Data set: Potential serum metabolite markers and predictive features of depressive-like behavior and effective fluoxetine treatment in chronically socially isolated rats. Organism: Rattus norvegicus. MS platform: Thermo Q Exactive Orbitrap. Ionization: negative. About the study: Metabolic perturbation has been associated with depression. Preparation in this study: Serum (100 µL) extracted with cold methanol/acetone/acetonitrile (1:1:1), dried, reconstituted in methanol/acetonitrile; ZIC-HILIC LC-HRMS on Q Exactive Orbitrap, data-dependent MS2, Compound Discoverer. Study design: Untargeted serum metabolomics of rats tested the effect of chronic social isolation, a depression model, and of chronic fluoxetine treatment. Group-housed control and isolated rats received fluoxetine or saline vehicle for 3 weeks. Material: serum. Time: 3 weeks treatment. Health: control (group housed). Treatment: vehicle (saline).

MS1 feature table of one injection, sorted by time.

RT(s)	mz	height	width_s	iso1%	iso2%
372	109.042	9.2e3	30	-	-
376	153.020	1.1e5	13	-	-
376	109.031	1.0e5	17	-	-
376	250.064	9.4e4	13	-	-
376	157.026	8.2e4	17	-	-
376	268.050	6.9e4	13	-	-
376	294.065	4.5e4	17	-	-
376	252.061	3.5e4	13	-	-
376	379.161	2.9e4	17	-	-
376	762.508	1.2e4	13	-	-
379	203.038	2.1e5	57	10	-
379	116.908	1.7e5	13	-	-
379	146.967	7.5e4	33	-	-
379	247.003	5.2e4	13	-	-
379	113.037	4.0e4	17	-	-
379	276.109	3.5e4	20	-	-
379	297.062	2.1e4	20	-	-
379	322.096	1.8e4	33	-	-
379	695.466	1.5e4	23	-	-
379	260.002	1.5e4	37	-	-
379	89.008	1.5e4	17	-	-
379	723.497	1.4e4	27	-	-
379	269.947	1.3e4	50	-	-
379	139.016	1.1e4	50	-	-
379	859.530	1.0e4	40	-	-
379	192.024	9.4e3	23	-	-
382	346.108	1.7e5	13	-	-
382	242.052	8.1e4	27	-	-
382	738.509	6.5e4	17	50	-
382	218.067	3.9e4	33	-	-
382	248.922	3.3e4	47	-	-
382	189.998	2.9e4	40	-	-
382	293.630	2.7e4	23	-	-
382	229.083	2.6e4	23	-	-
382	348.112	2.6e4	20	-	-
382	292.604	2.1e4	20	-	-
386	379.013	4.2e5	10	-	-
386	197.809	2.1e5	17	-	-
386	195.812	1.4e5	20	-	-
386	199.806	9.8e4	17	-	-
386	395.081	5.5e4	10	-	-
386	671.466	3.6e4	30	-	-
386	141.869	2.6e4	36	-	-
386	108.023	2.5e4	13	-	-
386	742.540	2.3e4	26	-	-
386	143.866	2.3e4	30	-	-
386	201.803	1.7e4	20	-	-
386	750.545	1.4e4	20	-	-
386	146.984	1.1e4	44	-	-
389	212.042	2.9e5	13	-	-
389	313.093	2.4e5	13	-	-
389	247.063	1.1e5	10	-	-
389	263.058	7.2e4	10	-	-
389	312.058	4.4e4	13	-	-
389	714.509	2.8e4	23	-	-
389	255.822	2.0e4	33	-	-
389	239.078	1.6e4	47	-	-
392	480.115	2.7e5	13	-	-
392	236.049	2.6e5	17	13	27
392	185.023	1.9e5	17	-	-
392	74.025	8.0e4	13	-	-
392	306.102	2.5e4	20	-	-
392	238.987	2.0e4	20	-	-
392	89.041	1.5e4	87	-	-
396	164.059	3.0e5	10	-	-
396	581.188	2.7e5	13	-	-
396	433.114	2.6e5	13	-	-
396	228.010	2.3e5	13	17	-
396	453.096	2.2e5	10	-	-
396	279.614	2.1e5	13	38	-
396	246.008	1.7e5	13	-	-
396	337.039	1.7e5	13	-	-
396	345.040	1.3e5	13	-	-
396	349.002	1.1e5	13	-	-
396	203.068	1.0e5	17	-	-
396	428.959	9.6e4	16	-	-
396	220.988	9.4e4	13	-	-
396	278.070	8.6e4	16	-	-
396	277.074	8.1e4	20	-	-
396	157.015	7.5e4	23	-	-
396	110.977	7.4e4	16	-	-
396	280.622	7.2e4	13	-	-
396	120.903	6.9e4	154	-	-
396	455.092	6.8e4	10	-	-
396	247.028	5.6e4	10	-	-
396	277.039	4.6e4	10	-	-
396	123.010	4.1e4	13	-	-
396	295.013	3.8e4	16	-	-
396	380.175	3.7e4	10	-	-
396	205.036	3.5e4	23	-	-
396	160.026	3.3e4	30	-	-
396	216.052	3.0e4	23	-	-
396	391.088	2.6e4	20	-	-
396	143.036	2.3e4	20	-	-
396	194.961	2.1e4	23	-	-
396	176.844	1.7e4	27	-	-
396	221.903	1.5e4	26	-	-
396	175.035	1.2e4	50	-	-
399	119.036	5.5e5	20	-	-
399	163.062	5.4e5	13	3	-
399	173.998	4.3e5	10	-	-
399	222.081	3.6e5	13	-	-
399	86.000	3.4e5	97	-	-
399	269.088	3.4e5	13	10	-
399	126.937	3.3e5	16	4	-
399	133.015	3.3e5	23	12	-
399	512.268	3.0e5	13	33	-
399	181.996	2.8e5	13	-	-
399	132.869	2.8e5	40	-	-
399	116.930	2.7e5	20	-	-
399	215.033	2.5e5	20	9	29
399	116.908	2.5e5	47	-	-
399	103.041	2.5e5	46	-	-
399	128.037	2.1e5	114	10	-
399	301.056	2.1e5	17	-	-
399	376.643	2.0e5	13	47	-
399	164.040	2.0e5	13	-	-
399	75.009	1.8e5	50	-	-
399	214.974	1.6e5	13	-	-
399	221.067	1.5e5	17	-	-
399	191.021	1.3e5	60	-	-
399	207.052	1.2e5	27	-	-
399	335.116	1.2e5	13	-	-
399	356.099	1.1e5	13	-	-
399	230.997	9.8e4	13	-	-
399	251.077	9.7e4	13	-	-
399	162.895	9.3e4	20	-	-
399	263.023	9.0e4	13	-	-
399	265.148	9.0e4	13	-	-
399	160.898	8.8e4	23	-	-
399	300.039	8.2e4	17	-	-
399	170.834	7.8e4	16	-	-
399	325.184	6.7e4	13	-	-
399	310.097	6.4e4	13	-	-
399	425.147	6.2e4	13	-	-
399	262.986	6.1e4	13	-	-
399	279.108	5.8e4	13	-	-
399	373.035	5.8e4	23	-	-
399	318.005	5.7e4	13	-	-
399	324.965	5.7e4	13	-	-
399	323.903	5.5e4	13	-	-
399	326.962	5.3e4	13	-	-
399	168.837	5.3e4	10	-	-
399	191.057	5.0e4	20	-	-
399	325.900	4.9e4	13	-	-
399	291.004	4.9e4	13	-	-
399	277.054	4.8e4	13	-	-
399	63.993	4.8e4	20	-	-
399	291.109	4.8e4	16	-	-
399	283.103	4.7e4	13	-	-
399	309.174	4.3e4	17	-	-
399	264.055	4.3e4	17	-	-
399	157.012	4.3e4	40	-	-
399	102.958	4.0e4	17	-	-
399	287.926	3.9e4	13	-	-
399	115.005	3.8e4	20	-	-
399	159.031	3.7e4	20	-	-
399	311.169	3.7e4	16	-	-
399	152.003	3.6e4	13	-	-
399	206.997	3.5e4	16	-	-
399	88.005	3.4e4	60	-	-
399	96.961	3.3e4	17	-	-
399	339.200	3.3e4	20	-	-
399	172.831	3.3e4	16	-	-
399	361.150	2.8e4	17	-	-
399	321.119	2.8e4	13	-	-
399	261.098	2.8e4	13	-	-
399	173.008	2.8e4	23	-	-
399	257.819	2.7e4	40	-	-
399	130.060	2.7e4	107	-	-
399	137.988	2.6e4	23	-	-
399	164.892	2.6e4	26	-	-
399	204.088	2.5e4	26	-	-
399	133.993	2.2e4	16	-	-
399	62.985	2.0e4	20	-	-
399	243.028	1.9e4	17	-	-
399	94.982	1.9e4	30	-	-
399	121.006	1.9e4	34	-	-
399	247.083	1.9e4	26	-	-
399	401.109	1.8e4	20	-	-
399	173.047	1.8e4	110	-	-
399	79.956	1.8e4	20	-	-
399	170.998	1.7e4	13	-	-
399	140.000	1.7e4	20	-	-
399	129.977	1.7e4	46	-	-
399	138.972	1.5e4	47	-	-
399	168.031	1.3e4	67	-	-
402	184.959	4.3e5	13	-	-
402	162.840	2.2e5	17	-	-
402	160.843	2.0e5	20	-	-
402	173.094	1.5e5	10	-	-
402	261.079	1.1e5	20	-	-
402	790.540	9.9e4	13	41	-
402	792.556	9.1e4	10	46	-
402	168.034	8.9e4	13	-	-
402	164.837	6.6e4	20	-	-
402	243.018	5.4e4	13	-	-
402	131.084	5.4e4	10	-	-
402	140.011	3.9e4	17	-	-
402	820.587	3.8e4	10	-	-
402	119.948	3.8e4	36	-	-
402	117.930	3.7e4	17	-	-
402	92.929	3.6e4	17	-	-
402	157.026	3.5e4	20	-	-
402	163.909	3.2e4	23	-	-
402	61.990	2.5e4	13	-	-
402	262.093	2.4e4	10	-	-
402	100.005	2.4e4	43	-	-
402	144.961	2.4e4	23	-	-
402	232.932	2.1e4	23	-	-
402	788.524	1.9e4	10	-	-
402	357.067	1.1e4	20	-	-
405	808.550	1.1e5	13	52	-
405	187.862	7.8e4	13	-	-
405	535.182	5.6e4	10	-	-
405	189.859	4.8e4	17	-	-
405	780.519	3.4e4	13	75	-
405	342.083	3.2e4	10	-	-
405	197.013	2.8e4	13	-	-
405	259.963	2.7e4	80	-	-
405	214.881	2.4e4	33	-	-
405	248.922	2.3e4	10	-	-
405	115.016	1.3e4	67	-	-
409	197.809	2.5e5	10	-	-
409	182.997	7.1e4	13	-	-
409	326.088	3.9e4	14	-	-
409	115.022	2.4e4	14	-	-
409	165.907	2.1e4	30	-	-
409	136.893	1.8e4	10	-	-
409	217.053	1.5e4	44	-	-
412	140.987	5.6e5	14	-	-
412	748.529	4.3e5	14	47	-
412	750.545	4.2e5	10	50	-
412	181.038	3.8e5	10	-	-
412	266.070	2.0e5	14	-	-
412	778.576	1.9e5	14	50	-
412	445.078	1.9e5	14	27	-
412	746.513	1.7e5	10	-	-
412	341.120	1.3e5	17	-	-
412	203.038	1.2e5	17	-	-
412	776.560	1.2e5	10	-	-
412	238.076	9.3e4	14	-	-
412	162.042	5.6e4	14	-	-
412	804.591	5.6e4	14	-	-
412	806.607	3.7e4	14	-	-
412	219.032	3.1e4	14	-	-
412	314.101	3.1e4	14	-	-
416	722.514	2.8e5	14	44	13
416	883.535	2.6e5	17	49	-
416	179.003	2.3e5	14	-	-
416	158.083	9.0e4	20	-	-
416	234.135	2.9e4	14	-	-
416	394.154	2.9e4	14	-	-
416	284.138	2.6e4	14	-	-
416	217.977	2.3e4	117	-	-
416	369.083	1.8e4	10	-	-
416	98.908	1.3e4	31	-	-
419	766.540	4.2e5	14	48	13
419	214.974	3.5e5	14	17	-
419	428.959	2.1e5	14	21	-
419	657.255	2.0e5	14	65	-
419	268.038	1.9e5	14	-	-
419	764.524	1.0e5	21	48	-
419	871.535	9.8e4	17	62	-
419	762.509	5.8e4	20	59	-
419	643.239	5.0e4	10	-	-
419	194.998	4.7e4	14	-	-
419	881.519	4.2e4	14	-	-
419	459.093	3.8e4	17	-	-
419	392.138	1.4e4	17	-	-
419	350.004	1.4e4	14	-	-
419	228.981	1.1e4	17	-	-
419	254.982	1.0e4	24	-	-
422	738.508	1.9e5	14	47	-
422	752.557	5.8e4	21	44	-
422	780.588	3.8e4	21	48	-
422	165.020	2.4e4	24	-	-
422	726.545	2.3e4	13	-	-
426	861.550	4.9e5	20	47	15
426	714.509	3.6e5	14	-	-
426	740.523	1.5e5	13	41	-
426	268.997	1.1e5	13	-	-
426	332.045	8.6e4	10	-	-
426	483.273	8.4e4	13	-	-
426	507.273	7.7e4	13	-	-
426	509.288	6.0e4	13	-	-
426	831.503	3.3e4	33	-	-
426	258.021	2.5e4	20	-	-
426	808.621	1.3e4	27	-	-
426	223.029	1.1e4	21	-	-
426	221.155	1.0e4	27	-	-
429	263.023	3.0e5	14	-	-
429	129.057	2.3e5	13	-	-
429	246.110	8.9e4	14	-	-
429	243.018	4.7e4	17	-	-
429	847.535	3.6e4	14	52	-
429	728.560	3.4e4	14	-	-
429	276.054	3.4e4	13	-	-
429	754.504	2.8e4	17	-	-
429	756.592	2.3e4	13	-	-
429	778.502	1.1e4	14	-	-
429	191.109	9.2e3	17	-	-
433	275.023	3.2e5	10	-	-
433	126.937	2.9e5	34	-	-
433	277.156	2.3e5	10	-	-
433	807.504	1.6e5	17	47	-
433	873.513	1.3e5	17	46	20
433	195.052	9.0e4	24	-	-
433	168.982	7.5e4	20	-	-
433	293.176	6.3e4	44	25	-
433	138.032	5.0e4	37	-	-
433	782.534	3.6e4	27	49	-
433	283.078	3.2e4	23	-	-
433	185.023	3.1e4	13	-	-
433	202.041	2.5e4	27	-	-
433	730.574	2.1e4	13	-	-
433	138.861	1.9e4	64	-	-
433	386.121	1.8e4	17	-	-
433	212.042	1.4e4	27	-	-
433	240.979	1.1e4	34	-	-
436	338.088	1.0e5	17	17	-
436	311.077	9.2e4	23	-	-
436	169.018	8.1e4	13	-	-
436	549.161	7.4e4	13	-	-
436	849.513	3.4e4	13	-	-
436	243.055	3.2e4	13	-	-
436	290.034	2.6e4	20	-	-
436	171.948	2.5e4	27	-	-
436	877.544	2.1e4	13	-	-
436	185.119	1.1e4	37	-	-
439	94.982	5.2e5	13	-	-
439	220.984	5.0e5	13	17	-
439	310.097	4.6e5	17	11	4
439	132.869	3.0e5	37	-	-
439	258.008	2.7e5	10	-	-
439	249.007	2.5e5	13	-	-
439	248.080	2.5e5	13	22	-
439	133.015	2.0e5	17	-	-
439	377.070	1.8e5	17	-	-
439	497.167	1.5e5	17	24	-
439	252.055	1.0e5	13	-	-
439	768.555	7.7e4	10	-	-
439	373.092	7.6e4	13	-	-
439	316.110	7.1e4	13	-	-
439	190.055	4.9e4	13	-	-
439	794.570	3.1e4	31	-	-
439	115.022	2.5e4	23	-	-
439	255.088	2.4e4	17	-	-
439	362.088	1.8e4	34	-	-
439	346.073	1.8e4	13	-	-
439	222.044	1.7e4	20	-	-
439	153.032	1.5e4	30	-	-
439	116.073	1.3e4	34	-	-
439	186.915	1.1e4	20	-	-
439	229.937	1.0e4	23	-	-
439	77.016	9.9e3	30	-	-
439	161.023	9.6e3	34	-	-
443	126.937	3.6e5	43	-	-
443	243.171	3.2e5	13	-	-
443	264.055	3.1e5	17	8	-
443	103.041	2.8e5	37	-	-
443	116.908	2.3e5	26	-	-
443	300.018	1.7e5	10	-	-
443	228.010	1.1e5	10	-	-
443	215.033	1.1e5	23	-	-
443	242.052	8.6e4	23	-	-
443	162.895	4.8e4	30	-	-
443	160.898	4.4e4	26	-	-
443	241.073	4.0e4	13	-	-
443	328.089	3.0e4	33	-	-
443	217.030	2.9e4	27	-	-
443	157.013	2.9e4	26	-	-
443	324.112	2.7e4	23	-	-
443	89.032	2.5e4	27	-	-
443	186.046	2.4e4	37	-	-
443	248.922	2.2e4	20	-	-
443	175.073	2.0e4	53	-	-
443	79.956	1.8e4	47	-	-
443	132.068	1.8e4	40	-	-
443	187.098	1.7e4	167	-	-
443	229.953	1.4e4	20	-	-
443	202.073	1.3e4	57	-	-
443	199.073	1.3e4	16	-	-
443	145.943	1.2e4	20	-	-
443	165.907	1.1e4	20	-	-
443	277.073	1.1e4	20	-	-
443	162.021	1.1e4	44	-	-
443	68.014	1.1e4	20	-	-
443	119.026	9.3e3	47	-	-
446	197.809	2.5e5	17	-	-
446	129.057	2.5e5	20	-	-
446	195.811	2.3e5	13	-	-
446	222.081	2.1e5	13	-	-
446	134.866	2.0e5	67	-	-
446	162.840	2.0e5	16	-	-
446	164.040	1.8e5	13	-	-
446	231.932	1.8e5	37	-	-
446	199.806	1.3e5	17	-	-
446	155.875	1.3e5	23	-	-
446	187.043	9.8e4	30	-	-
